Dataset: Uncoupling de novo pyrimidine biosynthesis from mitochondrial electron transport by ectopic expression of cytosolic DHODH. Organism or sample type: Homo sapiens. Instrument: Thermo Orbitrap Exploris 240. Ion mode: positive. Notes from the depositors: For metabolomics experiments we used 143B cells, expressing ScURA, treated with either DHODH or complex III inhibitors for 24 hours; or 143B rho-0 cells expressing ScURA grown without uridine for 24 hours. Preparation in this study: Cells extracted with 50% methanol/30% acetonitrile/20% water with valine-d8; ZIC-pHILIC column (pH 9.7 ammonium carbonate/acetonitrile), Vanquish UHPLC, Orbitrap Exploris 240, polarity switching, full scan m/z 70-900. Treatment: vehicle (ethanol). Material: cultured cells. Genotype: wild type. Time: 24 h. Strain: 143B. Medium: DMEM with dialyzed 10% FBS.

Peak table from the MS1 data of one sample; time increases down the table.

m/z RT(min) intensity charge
212.090 5.60 1.6e5 -
120.093 5.60 9.2e4 -
166.072 5.62 7.2e5 -
214.099 5.62 1.6e5 -
365.106 5.62 9.7e4 -
144.982 5.62 8.5e4 -
125.130 5.63 2.8e5 -
191.111 5.63 1.4e5 -
212.102 5.63 1.4e5 -
224.128 5.63 7.6e4 -
260.197 5.65 1.8e5 -
116.053 5.65 7.8e4 -
166.072 5.66 7.4e5 -
195.123 5.66 4.0e5 -
597.112 5.66 2.1e5 -
575.130 5.68 5.0e5 1
194.102 5.68 3.1e5 1
288.203 5.69 4.9e5 1
117.068 5.69 2.8e5 -
176.092 5.69 9.1e4 -
166.072 5.73 8.8e5 1
315.301 5.73 1.0e5 -
403.230 5.73 8.8e4 -
371.123 5.73 8.7e4 -
188.054 5.74 3.3e5 -
119.090 5.77 7.6e5 -
146.165 5.77 2.0e5 -
190.107 5.79 8.9e5 -
116.087 5.79 1.3e5 -
283.122 5.79 1.1e5 -
195.123 5.80 4.1e5 -
163.054 5.80 1.1e5 -
112.087 5.80 8.3e4 -
243.109 5.80 7.4e4 -
282.120 5.83 2.2e5 -
116.064 5.83 1.7e5 -
116.055 5.83 8.9e4 -
160.034 5.85 3.3e5 -
116.061 5.85 1.2e5 -
116.088 5.86 1.9e5 -
80.948 5.86 1.3e5 -
68.049 5.86 7.0e4 -
116.065 5.88 4.5e5 -
195.123 5.88 4.4e5 -
226.926 5.88 1.0e5 -
157.097 5.88 7.9e4 -
309.148 5.90 2.8e5 1
116.059 5.90 8.1e4 -
118.075 5.91 7.0e5 -
354.202 5.91 4.0e5 -
231.134 5.91 2.3e5 -
498.281 5.91 9.6e4 1
154.026 5.91 9.0e4 -
297.080 5.91 7.9e4 -
258.011 5.91 7.7e4 -
138.053 5.93 4.0e5 -
423.183 5.93 9.9e4 -
118.077 5.94 2.2e5 -
388.254 5.94 8.1e4 -
428.239 5.94 7.2e4 -
116.082 5.96 1.1e5 -
883.022 5.96 1.1e5 -
116.080 5.96 9.3e4 -
198.089 5.96 9.0e4 -
150.112 5.96 7.4e4 -
116.076 5.97 2.5e5 -
253.116 5.97 1.5e5 -
116.078 5.97 1.2e5 -
421.112 5.97 1.0e5 -
355.206 5.97 9.3e4 -
116.074 5.99 5.4e5 -
130.159 5.99 2.5e5 -
116.054 5.99 1.4e5 -
116.073 6.00 9.5e5 -
215.094 6.00 8.6e4 -
136.076 6.02 7.7e5 -
116.074 6.02 3.2e5 -
306.081 6.02 1.4e5 -
335.985 6.02 1.3e5 -
126.895 6.02 1.2e5 -
124.897 6.02 1.1e5 -
337.983 6.02 8.0e4 -
194.048 6.04 2.7e5 -
292.036 6.04 2.2e5 -
336.275 6.04 7.7e4 -
209.138 6.04 7.0e4 -
188.035 6.05 2.1e5 -
82.945 6.05 7.4e4 -
284.099 6.07 3.4e5 -
182.074 6.07 2.7e5 -
328.031 6.07 1.9e5 -
352.306 6.07 1.3e5 -
354.036 6.07 1.2e5 -
226.927 6.07 9.5e4 -
350.013 6.07 9.0e4 -
190.107 6.08 1.2e6 1
189.123 6.08 2.6e5 -
437.133 6.08 1.1e5 -
230.114 6.08 9.5e4 -
147.076 6.10 9.2e4 -
152.057 6.10 7.4e4 -
142.948 6.11 1.1e5 -
218.114 6.11 9.1e4 -
343.006 6.11 7.9e4 -
123.044 6.13 1.1e6 -
166.086 6.13 2.7e5 -
130.050 6.13 1.6e5 -
186.076 6.13 1.5e5 -
100.039 6.13 1.1e5 -
393.169 6.13 8.4e4 -
204.063 6.14 5.1e5 1
182.072 6.14 1.5e5 -
420.213 6.14 8.4e4 -
226.107 6.14 8.4e4 -
222.097 6.14 7.8e4 -
166.053 6.16 1.1e6 1
306.049 6.16 3.9e5 -
220.118 6.16 3.4e5 -
213.095 6.16 2.8e5 -
284.004 6.16 1.1e5 -
268.104 6.16 8.8e4 -
383.121 6.16 7.9e4 -
134.060 6.16 7.3e4 -
190.107 6.18 1.3e6 -
119.049 6.18 6.3e5 -
182.075 6.18 4.9e5 -
363.155 6.18 1.5e5 -
165.050 6.18 1.1e5 -
487.123 6.18 9.8e4 -
121.065 6.18 7.7e4 -
371.316 6.18 7.2e4 -
171.149 6.19 6.2e5 -
182.077 6.19 4.8e5 -
172.097 6.19 1.1e5 -
269.040 6.19 9.8e4 -
165.051 6.19 9.2e4 -
385.137 6.19 8.0e4 -
226.045 6.21 1.0e6 1
204.087 6.21 3.8e5 -
385.219 6.21 1.4e5 -
107.049 6.21 8.6e4 -
428.132 6.21 8.4e4 -
720.020 6.21 8.2e4 -
78.786 6.21 7.5e4 -
182.084 6.22 1.1e6 -
182.086 6.22 7.1e5 -
182.090 6.22 2.2e5 -
429.101 6.22 1.8e5 -
198.953 6.22 1.6e5 -
361.140 6.22 1.0e5 -
165.058 6.22 1.0e5 -
226.927 6.22 8.2e4 -
252.144 6.22 7.5e4 -
172.116 6.24 2.7e5 -
203.103 6.24 1.9e5 -
223.108 6.24 1.7e5 -
220.935 6.24 1.3e5 -
163.116 6.24 8.0e4 -
195.123 6.25 4.7e5 -
79.230 6.25 2.1e5 -
275.135 6.25 2.0e5 -
119.049 6.27 7.8e5 1
183.078 6.27 3.0e5 -
203.052 6.27 1.8e5 -
162.112 6.28 7.6e5 -
180.087 6.28 2.8e5 -
238.129 6.28 1.2e5 -
333.169 6.28 8.3e4 -
168.069 6.28 7.4e4 -
199.108 6.28 7.1e4 -
148.043 6.30 3.5e5 -
212.089 6.30 2.6e5 -
182.076 6.31 5.8e5 -
91.054 6.31 1.2e5 -
248.124 6.33 1.6e5 -
182.089 6.33 1.6e5 -
100.112 6.33 1.6e5 -
215.094 6.33 1.4e5 -
79.008 6.35 3.0e5 -
308.091 6.35 2.4e5 -
213.092 6.35 1.1e5 -
95.049 6.35 1.1e5 -
206.081 6.35 1.0e5 -
145.050 6.35 1.0e5 -
182.065 6.35 8.5e4 -
716.026 6.35 7.6e4 -
247.058 6.36 5.2e5 -
79.452 6.36 2.7e5 -
150.058 6.36 2.3e5 -
212.089 6.36 2.1e5 -
85.028 6.36 1.7e5 -
167.059 6.36 1.1e5 -
127.039 6.36 1.0e5 -
182.093 6.36 8.9e4 -
198.097 6.36 8.7e4 -
146.118 6.38 2.8e5 -
378.133 6.38 2.7e5 1
261.145 6.38 1.5e5 -
575.130 6.39 9.1e5 1
190.107 6.39 8.8e5 -
212.102 6.39 2.0e5 -
247.129 6.39 1.7e5 -
597.112 6.39 1.5e5 -
181.038 6.41 1.2e6 -
243.134 6.41 7.8e4 -
184.088 6.42 1.5e5 -
274.187 6.42 1.2e5 -
237.196 6.45 9.5e4 -
79.674 6.49 2.1e5 -
713.108 6.49 7.9e4 -
212.104 6.50 1.3e5 -
116.071 6.52 1.3e6 -
195.123 6.52 3.9e5 -
78.786 6.52 2.0e5 -
268.139 6.53 1.3e5 -
403.230 6.53 1.2e5 -
194.085 6.55 1.2e6 -
195.123 6.61 4.7e5 -
78.786 6.61 2.6e5 -
240.144 6.63 8.4e4 -
224.059 6.66 8.8e4 -
212.101 6.67 1.1e5 -
79.230 6.69 6.7e5 -
198.089 6.69 1.2e5 -
713.109 6.69 1.1e5 -
88.112 6.75 1.4e5 -
240.144 6.76 9.8e4 -
171.113 6.80 1.3e6 -
713.035 6.80 1.4e5 -
711.039 6.80 1.1e5 -
715.032 6.80 9.8e4 -
247.129 6.81 1.7e5 -
158.154 6.81 9.2e4 -
402.144 6.84 7.2e4 -
120.066 6.86 9.9e5 -
178.123 6.86 2.2e5 -
188.103 6.86 1.2e5 -
212.102 6.86 1.0e5 -
79.230 6.87 8.5e5 -
275.135 6.87 2.2e5 -
112.051 6.87 1.5e5 -
88.064 6.87 1.0e5 -
256.175 6.87 9.1e4 -
235.092 6.87 8.0e4 -
475.551 6.89 8.1e4 -
171.113 6.90 1.2e6 -
385.129 6.90 2.7e5 -
344.091 6.92 8.4e4 -
132.066 6.92 7.0e4 -
79.674 6.94 3.8e5 -
78.564 6.94 7.7e4 -
79.230 6.97 9.2e5 -
64.528 6.97 3.7e5 -
230.047 6.97 3.4e5 -
554.556 6.97 2.1e5 -
143.064 6.97 1.0e5 -
258.167 6.97 9.4e4 -
173.021 6.97 7.2e4 -
249.070 6.97 7.0e4 -
548.066 6.98 1.1e5 -
526.556 6.98 1.0e5 -
312.165 6.98 9.6e4 -
420.051 6.98 7.6e4 -
171.113 7.00 1.1e6 -
603.066 7.00 4.7e5 -
341.045 7.00 4.0e5 -
473.554 7.00 2.6e5 -
713.108 7.00 1.5e5 -
715.105 7.00 1.5e5 -
220.118 7.00 9.4e4 -
875.571 7.00 8.7e4 -
350.121 7.01 1.6e5 -
282.118 7.01 1.1e5 -
88.064 7.01 1.0e5 -
351.113 7.01 9.1e4 -
337.091 7.01 8.2e4 -
336.058 7.01 8.1e4 -
258.053 7.03 1.1e5 -
501.054 7.04 6.4e5 -
195.123 7.04 5.0e5 -
79.674 7.04 4.1e5 -
416.557 7.04 3.7e5 -
656.070 7.04 2.9e5 -
711.111 7.04 1.4e5 -
447.551 7.04 9.8e4 -
710.570 7.04 9.1e4 -
193.082 7.04 8.6e4 -
245.149 7.04 8.3e4 -
605.063 7.06 9.8e5 -
497.060 7.06 7.2e5 -
442.060 7.06 6.9e5 -
875.072 7.06 3.1e5 -
472.555 7.06 2.7e5 -
810.134 7.06 1.4e5 -
821.070 7.06 1.3e5 -
390.055 7.06 1.2e5 -
88.064 7.06 1.2e5 -
608.558 7.06 1.1e5 -
297.243 7.06 1.0e5 -
578.562 7.06 9.8e4 -
444.555 7.06 8.4e4 -
322.107 7.06 7.8e4 -
419.552 7.08 1.0e6 -
606.062 7.08 9.1e5 -
604.065 7.08 5.3e5 -
421.549 7.08 4.9e5 -
102.055 7.08 4.4e5 -
78.786 7.08 3.9e5 -
712.567 7.08 1.7e5 -
346.038 7.08 1.3e5 -
417.555 7.09 8.5e5 -
337.051 7.09 5.4e5 -
365.550 7.09 4.5e5 -
871.078 7.09 3.1e5 -
708.073 7.09 1.7e5 -
328.197 7.09 1.5e5 -
817.076 7.09 1.4e5 -
288.041 7.09 1.1e5 -
267.196 7.09 1.0e5 -
217.107 7.09 8.5e4 -
879.067 7.09 7.5e4 -
182.035 7.09 7.4e4 -
289.041 7.11 9.9e5 -
311.549 7.11 5.1e5 -
723.053 7.11 4.1e5 -
711.055 7.11 4.0e5 -
713.051 7.11 3.0e5 -
392.052 7.11 2.5e5 -
870.080 7.11 1.7e5 -
178.041 7.11 1.4e5 -
819.073 7.11 1.4e5 -
79.229 7.11 1.2e5 -
128.071 7.11 1.0e5 -
498.058 7.11 9.8e4 -
823.067 7.11 9.6e4 -
423.546 7.11 9.3e4 -
718.023 7.11 8.3e4 -
79.008 7.12 8.4e5 -
608.059 7.12 6.4e5 -
660.064 7.12 5.6e5 -
132.077 7.12 4.8e5 -
389.057 7.12 4.7e5 -
232.044 7.12 4.0e5 -
313.546 7.12 3.8e5 -
549.065 7.12 3.6e5 -
503.051 7.12 3.1e5 -
234.041 7.12 2.4e5 -
240.144 7.12 1.4e5 -
445.554 7.12 1.4e5 -
715.023 7.12 1.3e5 -
555.555 7.12 1.3e5 -
607.560 7.12 1.0e5 -
722.053 7.12 9.0e4 -
550.063 7.14 9.9e5 -
393.051 7.14 9.6e5 -
364.552 7.14 3.9e5 -
310.550 7.14 3.0e5 -
495.063 7.14 2.5e5 -
363.553 7.14 2.3e5 -
291.038 7.14 2.1e5 -
168.077 7.14 1.6e5 -
79.896 7.14 1.6e5 -
505.048 7.14 1.5e5 -
713.026 7.14 1.4e5 -
470.558 7.14 1.4e5 -
78.564 7.14 1.0e5 -
418.053 7.14 9.4e4 -
61.229 7.14 8.3e4 -
79.341 7.14 8.1e4 -
555.056 7.15 1.3e6 1
418.554 7.15 1.1e6 -
274.092 7.15 1.0e6 -
391.054 7.15 9.9e5 -
292.103 7.15 8.8e5 1
658.067 7.15 5.3e5 -
609.057 7.15 5.2e5 1
873.075 7.15 4.8e5 -
443.058 7.15 3.8e5 -
183.035 7.15 2.9e5 -
551.560 7.15 2.4e5 -
314.544 7.15 2.3e5 -
97.028 7.15 1.4e5 -
343.042 7.15 1.3e5 -
550.562 7.15 1.3e5 -
419.052 7.15 1.2e5 -
178.071 7.15 1.1e5 -
258.050 7.15 9.9e4 -
71.037 7.15 9.5e4 -
666.055 7.15 8.7e4 -
607.060 7.17 1.0e6 -
79.230 7.17 1.0e6 -
499.057 7.17 8.6e5 -
79.452 7.17 7.7e5 -
420.551 7.17 7.3e5 -
450.048 7.17 6.1e5 1
395.048 7.17 5.3e5 -
449.049 7.17 4.6e5 -
876.071 7.17 4.3e5 1
204.087 7.17 2.8e5 -
367.547 7.17 2.6e5 -
